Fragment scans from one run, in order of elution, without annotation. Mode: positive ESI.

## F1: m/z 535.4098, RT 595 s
major | 535.4092
moderate | 532.3934
minor | 141.0057,181.0484,199.1019,200.9753,203.0523,204.8452,216.9234,264.2705,282.2771,283.1440,283.8071,309.1731,318.7942,336.8155,367.1851,381.1477,386.8214,405.0971,405.2774,419.3458,449.0158,475.2099,477.2710,481.4008,492.4535,498.3080,510.9935,514.0193,532.3447,532.5068,532.8236,533.1993,533.3823,533.4716

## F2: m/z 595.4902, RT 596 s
major | 595.4940
minor | 117.0447,117.0919,133.9751,160.1200,173.0929,181.0850,190.8998,197.0720,214.1408,246.9932,257.1157,263.1683,269.0280,280.2634,292.7369,298.2374,301.1994,311.1555,328.1837,357.1641,360.2727,371.2937,399.7583,449.2197,588.4585,590.7612,592.0004,592.5420,593.4109,593.4438,593.5928,593.6529,593.9584

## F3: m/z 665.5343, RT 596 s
major | 665.5312
moderate | 661.9690,662.4766,663.4323,663.4684,663.5449
minor | 80.9479,123.0391,136.0401,290.1469,327.1370,357.2263,419.2077,427.3519,495.2427,496.2640,517.3486,597.9843,608.6821,620.4124,620.9647,623.8979,653.8439,662.7935,662.9726,663.1797,663.3140,663.6263,663.6942

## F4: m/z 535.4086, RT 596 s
major | 535.4124
moderate | 198.8623,282.2762,370.9731,532.3851
minor | 173.0804,178.0979,181.0956,190.9009,203.0527,210.0869,221.1189,233.1304,235.1943,267.0995,274.7928,286.3149,301.0832,305.1471,329.2170,347.1746,350.1816,391.2930,420.3604,427.7973,447.2871,448.2934,454.7811,465.1683,471.7944,497.0301,525.2015,532.4710,533.3056,533.4144,533.4639

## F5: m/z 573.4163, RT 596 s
major | 573.4169
minor | 85.1014,111.0798,117.0877,123.0803,145.0206,174.9998,183.0670,188.0524,194.9819,195.0934,196.1250,211.2461,227.9217,283.0701,283.1523,295.0376,299.2874,305.7489,363.0969,371.2159,372.3483,384.2026,399.1909,413.4131,427.2344,489.2315,557.4362,559.4210,570.3974,570.7198,571.0511,571.3225,571.3989,571.4247,571.5063

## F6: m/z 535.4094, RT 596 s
major | 535.4048
moderate | 532.3901
minor | 101.0725,153.0604,155.1714,182.0556,198.9750,203.0500,203.0737,213.1157,254.9754,255.1306,264.2656,275.7930,279.1690,283.2855,290.7966,345.1755,367.0065,367.1749,391.3047,397.1987,409.2155,421.8573,451.7949,458.1879,465.5692,471.7952,475.1956,496.9947,497.6625,498.0500,515.0746,533.2487,533.3517,533.4528

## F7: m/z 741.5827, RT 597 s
major | 741.5838
minor | 81.0301,93.0626,117.0936,125.0934,242.8669,249.1427,284.2292,329.2317,345.2477,351.2645,380.7568,403.2239,407.3312,421.9825,455.3345,485.3142,576.4923,597.3987,640.4695,661.4561,662.4611,684.0941,690.9606,700.7051,701.8057,731.5638,738.4935,739.0585,739.5150,739.5689,739.6143

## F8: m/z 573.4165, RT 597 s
major | 573.4176
moderate | 123.0429,253.1327,270.2762,284.9627,297.2643,353.2027,407.0152,439.2411,490.2987,542.8824,565.3265,570.3911,571.2693,571.3136,571.4107
minor | 107.0415,207.0939,219.1196,267.1146,267.3040,283.1209,297.3176,299.9598,311.1340,327.3098,353.3529,401.2117,424.1958,438.2873,445.1310,494.0426,541.0222,551.1497,570.7100,571.0606

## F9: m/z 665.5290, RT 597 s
major | 661.9722,662.4744,663.4504,663.5156
moderate | 121.0993,124.0869,175.1181,182.0898,192.1116,197.0306,206.1328,243.1789,307.1616,325.2142,327.0115,351.2416,359.1327,381.0144,396.1613,405.2352,413.2914,436.2833,438.2620,479.2850,499.1895,644.5756,645.4633,661.4499,661.4830,662.4088,662.7774,662.9709,663.7791,663.9404

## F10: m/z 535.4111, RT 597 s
major | 535.4106
minor | 83.0835,113.1388,179.0906,231.1257,232.8730,247.0901,282.2880,286.9869,289.0638,312.2656,319.1942,343.1827,363.7894,408.7975,409.1777,414.3851,424.8186,461.3117,468.7237,487.3128,489.7877,490.0085,492.4476,493.4441,496.9948,501.1286,516.4928,532.1877,532.3364,532.3956,532.4698,532.8718,533.3371,533.3826,533.4534

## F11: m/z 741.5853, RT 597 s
major | 741.5847
moderate | 739.5756
minor | 215.0207,215.1496,243.1685,249.1663,255.1282,273.1805,313.3131,316.3037,349.0969,384.9055,400.3138,411.3501,467.3017,469.4115,485.3471,487.3004,529.3105,531.4183,546.0507,575.4597,596.8937,662.4727,672.5154,673.4689,686.7900,693.7827,701.1766,721.1534,722.2287,735.0010,738.5806,739.3475,739.5168,739.6047

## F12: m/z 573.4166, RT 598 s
major | 573.4136
moderate | 570.7111,571.4222
minor | 83.0853,101.0722,123.0407,136.9614,158.9833,176.1362,198.0459,211.1000,219.1037,235.0855,251.1231,284.2341,293.2509,294.2330,306.1437,347.7806,348.0362,357.3647,393.3285,413.4069,414.2058,453.2317,481.3859,551.4669,571.2482,571.3574

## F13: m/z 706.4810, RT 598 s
major | 706.4764
moderate | 81.0329,103.0607,108.0845,117.0900,153.0593,176.0076,215.1517,244.1678,311.3010,497.3243,549.3448,688.9376,694.0723,703.4913,703.5784,704.5101
minor | 363.9182,679.9929,702.9337

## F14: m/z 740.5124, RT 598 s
major | 740.5173
moderate | 166.1239,194.9733,211.0592,253.0974,263.1695,350.2640,390.3112,463.3151,517.3476,571.2839,575.4563,681.1138,686.8097,690.1172,697.1786,700.0437,710.9758,719.1107,721.5037,725.4825,736.9769,737.1396,737.4199,737.5311,737.6180,737.7146,738.0491,738.5227
minor | 151.0754,269.2872,270.0246,337.1061,486.3393,736.7446

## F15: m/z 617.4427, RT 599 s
major | 540.0056,617.4445
moderate | 204.9761,212.9151,227.9276,228.9072,245.9362,246.9200,247.9346,248.9158,267.9409,269.9355,285.9526,287.9453,288.9333,289.9401,290.9306,309.9530,311.9464,329.9608,331.9508,351.9634,352.9453,373.9649,391.9729,393.9715,413.9748,415.9774,455.9816,457.9811,475.9919,477.9870,558.0171,615.4168
minor | 227.9635,229.9235

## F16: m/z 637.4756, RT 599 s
major | 637.4817
moderate | 115.9638,132.1033,133.0865,141.0958,158.1184,163.1179,179.0661,284.0760,310.9907,311.2073,350.2048,351.2378,353.1911,353.8839,367.1772,369.9797,386.8831,489.3554,505.3309,523.4532,614.8145,621.4347,621.9634,631.4766,634.1102,634.4154,634.6362,634.7604,635.0578,635.9554

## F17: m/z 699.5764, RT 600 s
major | 697.5582,699.5766
moderate | 696.4792,697.4884
minor | 118.1004,195.1534,197.1030,228.8179,286.8605,379.2352,409.2193,441.3160,459.3494,467.7985,496.3370,516.3431,525.3472,545.3553,553.8642,676.1469,679.4641,696.7097,696.7865,696.9978,697.7981,698.0238

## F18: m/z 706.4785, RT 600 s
major | 704.5029,706.4820
moderate | 186.1267,244.1507,270.9802,379.2349,383.9240,390.3091,699.4890,703.3434,703.4883,703.9568,704.3805,704.4648,704.5486,704.8421
minor | 159.1369,175.1292,283.1176,305.8748,439.2049,553.3655,590.3824,634.4133,642.0402,664.1801,700.4753,703.5651

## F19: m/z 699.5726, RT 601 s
major | 697.5607,699.5722
moderate | 696.4872
minor | 157.1214,169.1995,197.2262,267.1764,696.9858,698.0009

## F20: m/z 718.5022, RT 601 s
major | 718.5051
moderate | 295.2853,301.1996,359.2393,439.3071,495.2759,516.3950,551.3246,552.3364,607.3994,657.8942,663.4597,700.4501,715.5555,716.1453,716.3505,716.4951,716.8140
minor | 133.0847,336.2668,358.7713,389.2560,460.8105,642.4377,664.5414,680.4612

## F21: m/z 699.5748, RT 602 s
major | 699.5754
moderate | 697.5597
minor | 273.1847,447.2964,505.3398,525.3452,696.4885,696.5507,696.9826,697.4991,697.9933

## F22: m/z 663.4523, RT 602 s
major | 495.2674,663.4609
moderate | 327.0791,383.1377,439.2026,440.2089,496.2691,551.3262,552.3346,607.3884,608.3892
minor | 113.1302,117.0933,179.0753,207.0250,215.1658,252.0506,260.1637,285.2097,301.1284,307.1061,324.3046,330.8266,391.2782,428.9967,441.2215,463.2274,497.2857,506.8888,526.8232,660.4653,660.5352,660.7578,660.9636,661.4399,661.4673

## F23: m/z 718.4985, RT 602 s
major | 718.5054
moderate | 312.2954,403.2502,439.2103,495.2612,551.3256,607.4025,663.4500,664.4540,715.4603,715.5470,716.0223,716.1479,716.4768,716.5442,716.8203
minor | 83.0836,141.1593,275.0891,363.9098,377.2737,377.8442,383.1352,472.3575,496.8315,518.0406,667.4205,685.4573,690.9929,700.7111,713.9882,714.5340,716.2477,716.9337

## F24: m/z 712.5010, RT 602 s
major | 712.5023
moderate | 315.1343,325.2117,349.1549,371.2679,401.2254,419.9224,466.3005,641.6807,658.0905,664.4557,680.3380,709.4657,710.0234,710.1313,710.5237,710.7984,710.9605
minor | 91.0147,97.1033,248.0492,343.1768,369.1519,387.7829,415.2903,458.2980,496.3473,506.3526,522.9755,658.2866,691.0198,710.6105

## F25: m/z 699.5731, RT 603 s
major | 699.5745
moderate | 697.5576
minor | 81.0305,157.1352,325.2304,438.2915,458.7970,505.3246,583.3557,604.4295,679.4620,696.1305,696.3735,696.4736,696.8030,696.9927,697.4901,697.9940

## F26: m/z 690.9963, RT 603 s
major | 687.4474,688.4443,690.9907
moderate | 688.5109,689.0234,689.4675
minor | 81.0337,137.1126,159.0912,190.8939,255.2373,256.2824,505.3316,506.3327,555.3470,597.4727,614.3494,687.8120,687.9572,688.1392,688.6872,689.2054,689.3674,689.4117

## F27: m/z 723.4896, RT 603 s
major | 685.4364
moderate | 495.2653,551.3275,663.4540,686.4401
minor | 383.1411,439.2054,552.3324,607.3884,664.4573,687.4479,721.4936

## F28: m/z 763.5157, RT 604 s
major | 101.0712
moderate | 706.4696
minor | 215.1467,233.1787,329.8759,407.2468,455.3215,488.8122,572.2794,620.5061,641.9478,648.2844,664.4485,706.1160,706.8015,706.8423,707.1447,723.0281,734.5121,760.5638,761.0403,761.3493,761.5539

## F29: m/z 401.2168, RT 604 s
major | 352.6768,399.3080
moderate | 262.0510,353.1816,354.1744,389.7091
minor | 85.9272,111.0428,115.9627,117.9562,136.1192,147.1231,147.9454,176.1446,181.0664,228.1134,232.9230,247.9385,264.0807,265.0370,276.2682,278.0822,291.0806,296.9416,297.1150,316.9920,325.1527,342.0069,351.0509,353.3121,353.6935,354.6915,359.9874,368.9995,385.8728,399.1231

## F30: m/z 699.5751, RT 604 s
major | 699.5743
minor | 696.4911,696.9817,697.4886,697.5574

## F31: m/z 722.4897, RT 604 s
major | 685.4344
moderate | 495.2631,551.3303,663.4521,664.4597,686.4359
minor | 383.1416,439.2061,552.3383,607.3933,608.3940,720.8264

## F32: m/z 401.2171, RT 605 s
major | 399.3082
moderate | 278.0780,352.6802,353.1801,353.6772,354.1758
minor | 87.9256,147.1172,159.9809,160.9503,245.9310,252.0114,280.0797,282.2835,309.9456,332.0543,344.6692,354.6800,360.0304,360.1837,367.9875,373.9719,378.0011,387.0021,389.7101,390.7296

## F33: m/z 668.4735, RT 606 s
major | 668.4731
moderate | 440.2065,496.2647,609.4044,665.4586
minor | 85.1000,184.0776,253.0464,284.2318,308.7511,311.2971,329.1624,363.1940,439.1849,441.2043,478.3573,497.2815,499.3349,552.3374,553.3433,557.3790,567.3781,603.4927,603.5536,605.5446,608.4192,665.4082,666.4537,666.9476

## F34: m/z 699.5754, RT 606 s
major | 699.5757
minor | 696.4870,696.9944,697.4885

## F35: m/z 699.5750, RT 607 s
major | 699.5751
minor | 696.4957,696.9925,697.4935

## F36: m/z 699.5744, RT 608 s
major | 699.5749
minor | 696.4957

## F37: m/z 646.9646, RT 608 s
major | 646.9618
moderate | 137.1260,228.2126,517.3304,624.4075
minor | 113.0736,123.0400,127.1428,131.0878,259.9883,277.1429,282.2789,307.9954,319.1873,325.3289,390.9603,395.1898,467.3908,515.3842,518.5229,553.8907,600.0596,606.9467,625.0193,629.6712,637.4774,643.5226,643.9867,644.0175,644.4900,644.7937

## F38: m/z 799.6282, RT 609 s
major | 799.6255
minor | 89.0514,118.9675,125.0814,135.0735,137.1092,153.0508,251.1235,289.1945,293.0932,293.1242,311.1030,367.2148,397.2976,406.2234,430.7589,457.2019,530.3467,579.3807,635.3979,714.0040,731.1479,740.1590,740.8542,741.1555,779.8467,795.5356,795.6410,795.7043,796.6588,796.9581,797.0721,797.5439,797.5916,797.6297,797.7820

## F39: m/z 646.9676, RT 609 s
major | 646.9641
minor | 85.1015,137.0515,211.1304,227.1250,238.1102,239.1264,253.1412,265.1151,297.1732,309.1657,320.2639,341.1687,347.1267,363.2030,382.9260,385.3717,498.3130,522.7792,563.3455,565.4887,579.3434,587.4917,622.0264,628.8863,643.7682,643.9749,644.3239,644.8945,645.3282,645.4114

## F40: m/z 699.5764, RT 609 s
major | 699.5746
